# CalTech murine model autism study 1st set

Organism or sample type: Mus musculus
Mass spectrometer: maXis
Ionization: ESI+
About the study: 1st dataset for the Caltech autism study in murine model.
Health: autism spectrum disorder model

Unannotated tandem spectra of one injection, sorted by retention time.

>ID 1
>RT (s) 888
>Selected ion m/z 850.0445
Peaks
107.964 / 7%
274.957 / 5%
319.929 / 7%
337.949 / 4%
359.964 / 8%
411.941 / 8%
429.960 / 5%
440.322 / 5%
452.949 / 6%
489.889 / 4%
543.880 / 5%
543.961 / 12%
555.685 / 5%
565.952 / 5%
575.587 / 4%
654.300 / 4%
655.967 / 5%
672.746 / 5%
675.976 / 10%
692.672 / 6%
693.979 / 5%
699.788 / 5%
701.786 / 5%
715.333 / 4%
807.999 / 100%
808.994 / 4%
850.050 / 30%

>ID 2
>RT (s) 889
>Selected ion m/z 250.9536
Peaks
149.007 / 5%
149.964 / 7%
167.914 / 24%
169.923 / 11%
177.914 / 17%
178.921 / 9%
185.930 / 21%
189.969 / 9%
191.021 / 22%
192.964 / 7%
203.917 / 12%
204.934 / 11%
205.013 / 8%
207.985 / 7%
208.972 / 18%
209.032 / 10%
209.926 / 30%
210.931 / 34%
227.938 / 100%
228.963 / 15%
245.937 / 20%

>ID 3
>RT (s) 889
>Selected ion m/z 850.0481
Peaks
175.988 / 6%
217.962 / 4%
227.923 / 5%
236.959 / 6%
247.935 / 5%
357.945 / 5%
362.836 / 4%
397.854 / 5%
411.937 / 4%
482.003 / 7%
492.782 / 5%
494.855 / 5%
562.655 / 7%
605.772 / 5%
635.965 / 5%
655.989 / 5%
675.707 / 7%
677.010 / 5%
785.908 / 8%
807.858 / 4%
808.005 / 100%
808.992 / 21%
809.984 / 6%
850.042 / 27%

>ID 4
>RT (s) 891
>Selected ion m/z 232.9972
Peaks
100.928 / 10%
100.944 / 11%
115.960 / 9%
128.984 / 11%
132.957 / 20%
140.004 / 10%
141.067 / 7%
142.954 / 17%
143.969 / 11%
144.956 / 11%
144.996 / 22%
147.967 / 13%
150.965 / 9%
168.985 / 7%
171.965 / 9%
172.032 / 8%
173.966 / 73%
174.104 / 15%
174.968 / 7%
174.980 / 9%
175.053 / 9%
176.037 / 9%
180.981 / 9%
181.001 / 12%
186.004 / 8%
188.999 / 11%
190.025 / 9%
190.050 / 13%
191.973 / 100%
192.956 / 16%
193.003 / 20%
193.922 / 7%
207.055 / 8%
209.960 / 9%
209.982 / 23%
221.938 / 7%

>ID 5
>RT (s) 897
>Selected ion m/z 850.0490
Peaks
131.002 / 10%
183.957 / 9%
260.135 / 17%
317.948 / 17%
319.944 / 11%
328.963 / 9%
341.898 / 15%
359.948 / 23%
379.925 / 16%
413.949 / 9%
431.933 / 10%
439.992 / 11%
450.953 / 9%
471.972 / 8%
483.765 / 9%
484.720 / 10%
488.939 / 10%
503.952 / 11%
534.880 / 10%
548.823 / 9%
554.836 / 8%
563.952 / 15%
580.852 / 11%
655.988 / 10%
675.966 / 11%
676.007 / 10%
696.988 / 10%
701.262 / 12%
705.268 / 10%
715.222 / 11%
766.005 / 10%
807.297 / 15%
807.997 / 100%
809.014 / 29%
833.687 / 10%
850.048 / 64%

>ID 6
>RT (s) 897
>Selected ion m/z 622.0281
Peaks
129.892 / 10%
136.061 / 8%
151.948 / 7%
172.043 / 11%
195.828 / 11%
204.975 / 8%
212.912 / 12%
246.917 / 13%
247.931 / 7%
253.911 / 8%
267.934 / 8%
270.928 / 7%
287.950 / 8%
296.916 / 10%
308.861 / 7%
309.939 / 8%
316.935 / 8%
328.944 / 10%
329.945 / 8%
331.956 / 14%
333.900 / 11%
347.930 / 9%
351.965 / 11%
391.965 / 7%
411.984 / 8%
413.976 / 8%
425.813 / 7%
455.892 / 9%
474.765 / 8%
488.437 / 10%
504.582 / 7%
507.888 / 10%
545.480 / 11%
561.919 / 14%
562.317 / 14%
622.025 / 100%

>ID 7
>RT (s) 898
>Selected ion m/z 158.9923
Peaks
98.975 / 100%
99.977 / 11%
112.987 / 4%
116.968 / 14%
116.986 / 21%
132.959 / 4%
133.958 / 5%
134.956 / 4%
134.994 / 6%
143.958 / 7%
152.971 / 6%

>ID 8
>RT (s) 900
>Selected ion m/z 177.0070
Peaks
76.932 / 8%
81.072 / 14%
84.958 / 14%
92.054 / 8%
92.945 / 13%
98.975 / 100%
99.978 / 11%
100.942 / 12%
110.915 / 12%
114.970 / 11%
114.982 / 10%
116.980 / 22%
128.964 / 9%
130.120 / 12%
130.994 / 17%
131.950 / 10%
132.956 / 69%
133.920 / 12%
133.961 / 10%
133.972 / 10%
133.990 / 9%
134.962 / 9%
134.995 / 18%
135.928 / 12%
142.953 / 18%
147.046 / 11%
150.961 / 14%
151.899 / 8%
151.972 / 32%
157.062 / 9%
157.977 / 32%
158.975 / 13%
159.073 / 13%
159.939 / 10%
175.124 / 23%
177.006 / 18%

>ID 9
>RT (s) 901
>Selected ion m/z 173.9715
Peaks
81.034 / 7%
84.957 / 16%
87.004 / 12%
88.968 / 8%
90.902 / 29%
90.945 / 13%
92.943 / 8%
98.061 / 11%
98.974 / 50%
100.988 / 17%
102.011 / 9%
102.031 / 11%
111.982 / 20%
112.944 / 10%
115.946 / 7%
120.907 / 7%
121.008 / 9%
126.965 / 12%
128.982 / 9%
129.979 / 7%
130.965 / 31%
131.926 / 18%
131.950 / 7%
131.974 / 9%
132.958 / 100%
134.942 / 10%
142.956 / 33%
143.958 / 8%
149.953 / 17%
150.969 / 65%
155.974 / 61%
156.973 / 32%
158.941 / 9%
159.954 / 11%
170.957 / 7%
172.097 / 11%

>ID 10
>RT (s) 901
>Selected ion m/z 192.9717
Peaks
77.038 / 13%
82.977 / 7%
90.899 / 10%
105.016 / 10%
116.922 / 8%
116.979 / 9%
118.939 / 6%
131.949 / 13%
132.959 / 100%
133.958 / 6%
141.961 / 14%
142.952 / 10%
142.984 / 12%
144.954 / 8%
145.030 / 7%
149.939 / 8%
149.961 / 31%
150.914 / 12%
150.932 / 8%
150.968 / 23%
151.866 / 11%
153.014 / 19%
153.978 / 13%
153.992 / 15%
158.941 / 14%
168.920 / 10%
170.913 / 7%
171.988 / 14%
172.987 / 11%
173.929 / 11%
173.959 / 39%
174.972 / 9%
175.919 / 12%

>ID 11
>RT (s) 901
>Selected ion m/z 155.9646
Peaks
90.949 / 27%
98.975 / 27%
100.942 / 13%
111.983 / 34%
116.930 / 5%
129.997 / 10%
130.962 / 10%
131.960 / 6%
132.957 / 100%
133.953 / 8%
142.952 / 33%
143.954 / 5%
150.943 / 7%
150.967 / 41%
153.976 / 9%
